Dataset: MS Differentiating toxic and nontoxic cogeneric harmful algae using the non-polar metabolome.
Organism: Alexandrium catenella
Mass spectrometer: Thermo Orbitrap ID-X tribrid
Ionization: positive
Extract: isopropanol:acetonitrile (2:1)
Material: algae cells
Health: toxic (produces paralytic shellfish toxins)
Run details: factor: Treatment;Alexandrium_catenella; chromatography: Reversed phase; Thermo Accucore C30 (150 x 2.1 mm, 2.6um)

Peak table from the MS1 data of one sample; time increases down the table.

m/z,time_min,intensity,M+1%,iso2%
920.770,7.53,2.2e6,58,-
836.750,7.53,1.9e6,59,-
923.854,7.53,1.4e6,66,-
937.870,7.53,8.8e5,70,-
1006.843,7.53,6.3e5,-,-
1018.843,7.53,5.4e5,-,-
885.738,7.53,5.2e5,-,-
950.817,7.54,4.4e6,67,-
478.389,7.54,3.0e6,-,-
936.766,7.54,2.8e6,71,-
871.679,7.54,2.3e6,68,21
392.288,7.54,1.6e6,-,-
938.808,7.54,1.5e6,-,-
492.405,7.54,1.4e6,-,-
896.740,7.54,1.1e6,-,-
918.812,7.54,9.5e5,76,-
910.750,7.54,8.8e5,-,-
948.801,7.54,8.0e5,-,-
947.710,7.54,4.1e6,73,24
921.694,7.54,3.2e6,65,26
1842.463,7.54,2.0e6,54,-
1816.447,7.54,1.5e6,111,57
458.420,7.54,5.5e5,-,-
1796.398,7.54,5.2e5,102,-
1000.833,7.55,4.8e6,67,-
960.859,7.55,4.4e6,63,20
878.723,7.55,3.5e6,70,18
970.786,7.55,2.8e6,-,-
974.875,7.55,2.4e6,49,-
1444.062,7.55,2.2e6,103,48
1869.482,7.55,1.2e6,-,-
1867.473,7.55,1.1e6,-,-
1451.402,7.55,1.1e6,-,-
1290.406,7.55,9.2e5,99,95
948.859,7.55,9.0e5,-,-
905.743,7.55,7.4e5,-,-
1029.858,7.55,5.3e5,-,-
980.770,7.56,2.6e6,74,-
934.844,7.56,2.4e6,61,-
896.792,7.56,2.1e6,-,-
1452.403,7.56,1.6e6,109,69
838.750,7.56,1.4e6,44,-
955.758,7.56,1.3e6,-,-
895.736,7.56,1.0e6,-,-
949.862,7.56,9.1e5,-,-
1044.801,7.56,8.5e5,72,-
1770.385,7.56,7.8e5,-,-
1745.372,7.56,7.0e5,54,-
1432.386,7.56,5.9e5,-,-
795.648,7.57,3.8e6,51,17
818.724,7.57,3.1e6,59,30
846.754,7.57,1.3e6,65,-
1470.078,7.57,9.0e5,-,-
1695.355,7.57,8.7e5,62,-
1719.355,7.57,6.8e5,-,-
930.755,7.57,6.3e5,-,-
1739.413,7.58,2.9e6,118,74
1587.351,7.58,2.4e6,83,56
1713.396,7.58,1.5e6,126,-
1618.321,7.58,1.4e6,131,78
870.776,7.58,1.2e6,58,-
1563.351,7.58,9.5e5,145,-
361.222,7.58,7.3e5,-,-
895.759,7.58,6.7e5,-,-
1538.185,7.58,6.5e5,103,-
1689.397,7.59,3.9e6,135,90
819.648,7.59,2.2e6,-,-
898.750,7.59,1.8e6,47,-
1020.823,7.59,1.8e6,72,-
1612.354,7.59,1.8e6,-,-
881.734,7.59,1.8e6,-,-
495.441,7.59,1.4e6,42,-
897.795,7.59,1.2e6,-,-
1046.838,7.59,1.1e6,86,-
595.472,7.59,1.0e6,-,-
549.488,7.59,7.7e5,-,-
823.681,7.59,7.2e5,-,-
523.472,7.59,5.8e5,-,-
545.457,7.59,4.7e5,-,-
896.770,7.60,3.6e6,63,-
938.781,7.60,1.7e6,89,-
802.692,7.60,1.6e6,51,-
954.755,7.60,1.4e6,-,-
1642.321,7.60,1.3e6,127,73
882.755,7.60,1.1e6,79,-
1611.350,7.60,8.4e5,-,-
1529.103,7.60,7.6e5,67,-
1668.337,7.61,3.8e6,98,61
752.676,7.61,3.0e6,73,-
828.708,7.61,2.7e6,75,-
913.650,7.61,8.3e5,-,-
861.637,7.61,8.1e5,85,-
1694.352,7.61,7.2e5,-,-
848.673,7.61,6.2e5,-,-
793.712,7.61,4.7e5,-,-
1715.412,7.62,3.0e6,152,-
726.661,7.62,1.7e6,-,-
900.744,7.63,1.3e6,63,-
894.812,7.63,1.1e6,71,-
1721.371,7.63,1.0e6,-,-
